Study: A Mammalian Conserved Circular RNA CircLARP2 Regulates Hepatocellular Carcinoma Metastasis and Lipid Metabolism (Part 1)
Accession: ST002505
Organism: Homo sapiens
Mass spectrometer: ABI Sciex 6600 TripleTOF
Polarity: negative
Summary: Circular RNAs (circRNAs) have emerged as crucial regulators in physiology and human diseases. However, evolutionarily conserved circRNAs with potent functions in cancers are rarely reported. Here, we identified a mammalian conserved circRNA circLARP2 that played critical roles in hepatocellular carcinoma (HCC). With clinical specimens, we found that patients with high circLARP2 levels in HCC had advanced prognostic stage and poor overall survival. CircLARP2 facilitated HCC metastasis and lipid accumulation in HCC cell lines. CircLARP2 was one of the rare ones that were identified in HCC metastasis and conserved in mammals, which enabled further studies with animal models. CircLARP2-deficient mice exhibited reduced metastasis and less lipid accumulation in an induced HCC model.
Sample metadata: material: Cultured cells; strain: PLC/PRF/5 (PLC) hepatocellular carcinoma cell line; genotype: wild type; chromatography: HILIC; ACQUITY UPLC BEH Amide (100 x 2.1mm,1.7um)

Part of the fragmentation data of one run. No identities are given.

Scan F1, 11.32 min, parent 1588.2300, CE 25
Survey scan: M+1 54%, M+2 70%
W (≤ 15 %): m/z 781.6038, 303.2336, 492.3461, 282.2519, 730.5807, 731.5872, 304.2396, 780.6055
S (> 50 %): m/z 281.2497, 756.5916

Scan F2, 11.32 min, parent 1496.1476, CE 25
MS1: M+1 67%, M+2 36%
W (≤ 15 %): m/z 357.2812, 301.8990, 776.5696, 751.5521, 724.5361, 305.2859
M (15–50 %): m/z 331.2675
S (> 50 %): m/z 305.2494, 303.2340, 750.5479

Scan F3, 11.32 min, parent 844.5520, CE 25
W (≤ 15 %): m/z 776.5652, 307.2652
M (15–50 %): m/z 255.2337, 357.2814, 267.2343, 293.2496
S (> 50 %): m/z 281.2496, 784.5899, 321.2811, 295.2653

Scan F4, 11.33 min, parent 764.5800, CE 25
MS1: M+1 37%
W (≤ 15 %): m/z 466.3326, 227.2007, 448.3220, 256.2369
M (15–50 %): m/z 704.5628
S (> 50 %): m/z 255.2338

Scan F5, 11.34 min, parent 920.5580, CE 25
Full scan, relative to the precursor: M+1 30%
W (≤ 15 %): m/z 237.1701, 83.9448
M (15–50 %): m/z 146.9608
S (> 50 %): m/z 174.9560

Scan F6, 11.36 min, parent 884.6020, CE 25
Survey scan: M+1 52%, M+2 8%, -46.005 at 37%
W (≤ 15 %): m/z 281.2488, 332.2691, 824.6132
S (> 50 %): m/z 112.9850

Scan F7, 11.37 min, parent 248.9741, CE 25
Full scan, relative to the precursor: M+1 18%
W (≤ 15 %): m/z 112.9849, 159.1541, 245.0317, 174.8420
S (> 50 %): m/z 248.9740

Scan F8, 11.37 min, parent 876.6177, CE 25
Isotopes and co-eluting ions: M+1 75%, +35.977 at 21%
W (≤ 15 %): m/z 329.2494, 345.2249
M (15–50 %): m/z 816.5918, 283.2444, 506.3646
S (> 50 %): m/z 327.2342

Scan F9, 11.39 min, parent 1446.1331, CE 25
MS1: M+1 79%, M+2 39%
W (≤ 15 %): m/z 674.5170, 436.2838, 462.3018, 418.2761, 701.5318, 256.2385, 227.2027
S (> 50 %): m/z 255.2339, 281.2496, 700.5319

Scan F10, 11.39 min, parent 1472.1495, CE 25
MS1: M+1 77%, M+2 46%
W (≤ 15 %): m/z 436.2876, 256.2379, 282.2531, 701.5388, 305.2487, 462.3012, 418.2763
S (> 50 %): m/z 281.2497, 255.2338, 700.5318

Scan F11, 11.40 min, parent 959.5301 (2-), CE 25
W (≤ 15 %): m/z 291.0953, 655.7894, 423.8441, 461.8700, 334.5187, 1293.5784, 106.4333
M (15–50 %): m/z 87.0079, 959.5263
S (> 50 %): m/z 290.0894

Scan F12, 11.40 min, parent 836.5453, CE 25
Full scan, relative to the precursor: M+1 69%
W (≤ 15 %): m/z 213.9373, 790.4965, 140.0114
M (15–50 %): m/z 281.2501, 768.5546, 283.2654, 700.5322, 255.2337, 307.2651
S (> 50 %): m/z 305.2498

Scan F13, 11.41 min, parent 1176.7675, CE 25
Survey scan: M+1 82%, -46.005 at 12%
M (15–50 %): m/z 143.0346, 806.6622, 113.0239, 119.0343
S (> 50 %): m/z 179.0562, 1130.7629, 89.0237, 161.0452, 101.0235, 221.0670

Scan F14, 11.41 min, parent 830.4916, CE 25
W (≤ 15 %): m/z 520.2377, 255.2330, 279.2334, 546.2481, 411.2084, 506.3267, 385.1913
M (15–50 %): m/z 830.4880, 770.5740
S (> 50 %): m/z 281.2496

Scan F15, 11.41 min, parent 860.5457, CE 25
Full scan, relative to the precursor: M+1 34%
W (≤ 15 %): m/z 231.2124, 377.9350
M (15–50 %): m/z 112.9847, 285.2605
S (> 50 %): m/z 329.2505, 283.2653, 792.5566

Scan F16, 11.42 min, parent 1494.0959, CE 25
W (≤ 15 %): m/z 1477.2064
M (15–50 %): m/z 792.5601, 700.5333, 285.2613, 305.2491, 301.9531
S (> 50 %): m/z 281.2505, 329.2509, 283.2647, 255.2333

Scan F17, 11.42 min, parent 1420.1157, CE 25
W (≤ 15 %): m/z 700.5327, 227.2018, 436.2878, 256.2366, 439.2156, 334.1394, 94.1167
M (15–50 %): m/z 674.5172, 281.2498
S (> 50 %): m/z 255.2337

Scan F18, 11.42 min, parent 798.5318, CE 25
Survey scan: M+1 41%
W (≤ 15 %): m/z 295.2651, 96.9592, 255.2343
M (15–50 %): m/z 730.5422, 269.2501, 267.2337, 283.2643, 305.2496, 306.2530
S (> 50 %): m/z 281.2497

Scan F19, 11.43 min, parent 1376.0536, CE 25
W (≤ 15 %): m/z 436.2852, 301.9011, 227.2028, 88.9705, 122.9170, 418.2699
M (15–50 %): m/z 700.5283, 674.5142
S (> 50 %): m/z 255.2339, 281.2497

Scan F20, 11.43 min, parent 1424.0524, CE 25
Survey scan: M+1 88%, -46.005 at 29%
W (≤ 15 %): m/z 436.2860, 1424.0500, 418.2769, 301.9071, 462.3035
M (15–50 %): m/z 255.2339, 700.5316
S (> 50 %): m/z 281.2497

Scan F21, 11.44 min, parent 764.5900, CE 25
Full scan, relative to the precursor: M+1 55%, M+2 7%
W (≤ 15 %): m/z 466.3334, 305.2504, 319.2658, 450.3034, 281.2495, 227.2024
M (15–50 %): m/z 704.5630, 303.2343
S (> 50 %): m/z 255.2339, 331.2658

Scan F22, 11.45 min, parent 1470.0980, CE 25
W (≤ 15 %): m/z 307.2654, 436.2865, 480.3121, 140.0107
M (15–50 %): m/z 700.5301, 255.2337, 768.5586, 283.2653
S (> 50 %): m/z 281.2497, 305.2497

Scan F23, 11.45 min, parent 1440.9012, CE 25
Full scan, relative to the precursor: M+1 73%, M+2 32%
M (15–50 %): m/z 1440.8890, 700.5433, 236.7530, 282.2522, 701.5308, 1288.5470
S (> 50 %): m/z 281.2493, 290.0892, 87.0080, 255.2337

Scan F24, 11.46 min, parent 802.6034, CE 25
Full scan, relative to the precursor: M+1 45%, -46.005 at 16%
W (≤ 15 %): m/z 478.3322, 269.2501, 460.3210, 462.3013, 253.2187
M (15–50 %): m/z 742.5784, 357.2815
S (> 50 %): m/z 281.2497

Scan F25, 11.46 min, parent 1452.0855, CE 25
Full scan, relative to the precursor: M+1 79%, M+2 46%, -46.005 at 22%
W (≤ 15 %): m/z 464.3157, 259.2437, 436.2862, 282.2525, 446.3063
M (15–50 %): m/z 750.5475, 700.5324, 255.2335
S (> 50 %): m/z 303.2340, 281.2496

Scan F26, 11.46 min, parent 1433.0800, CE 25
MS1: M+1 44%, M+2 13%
W (≤ 15 %): m/z 269.2494, 283.2650
M (15–50 %): m/z 282.2531, 267.2341, 701.5350, 731.5459, 700.5311, 255.2336, 730.5436
S (> 50 %): m/z 281.2496

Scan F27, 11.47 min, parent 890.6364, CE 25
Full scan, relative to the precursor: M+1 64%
W (≤ 15 %): m/z 311.2755, 475.3228, 152.9957, 492.3481, 301.9000, 890.6240, 355.3130
M (15–50 %): m/z 830.6095, 339.3281
S (> 50 %): m/z 355.2656

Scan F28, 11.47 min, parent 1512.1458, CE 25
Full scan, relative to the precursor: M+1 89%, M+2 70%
W (≤ 15 %): m/z 436.2861, 303.2337, 418.2753, 253.2203, 526.8372, 272.7500, 549.9804
M (15–50 %): m/z 700.5320, 255.2339
S (> 50 %): m/z 281.2497

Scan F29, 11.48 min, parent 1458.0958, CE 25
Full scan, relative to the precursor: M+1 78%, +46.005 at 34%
W (≤ 15 %): m/z 295.2656, 255.2336, 756.5562, 267.2343, 726.5452, 730.5436, 436.2874, 701.5381
M (15–50 %): m/z 700.5316
S (> 50 %): m/z 281.2496

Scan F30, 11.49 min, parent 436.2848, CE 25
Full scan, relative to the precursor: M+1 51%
W (≤ 15 %): m/z 140.0110, 239.2392, 375.2333, 78.9581, 217.8443, 83.9161, 140.9349, 126.1690
M (15–50 %): m/z 196.0385
S (> 50 %): m/z 436.2851
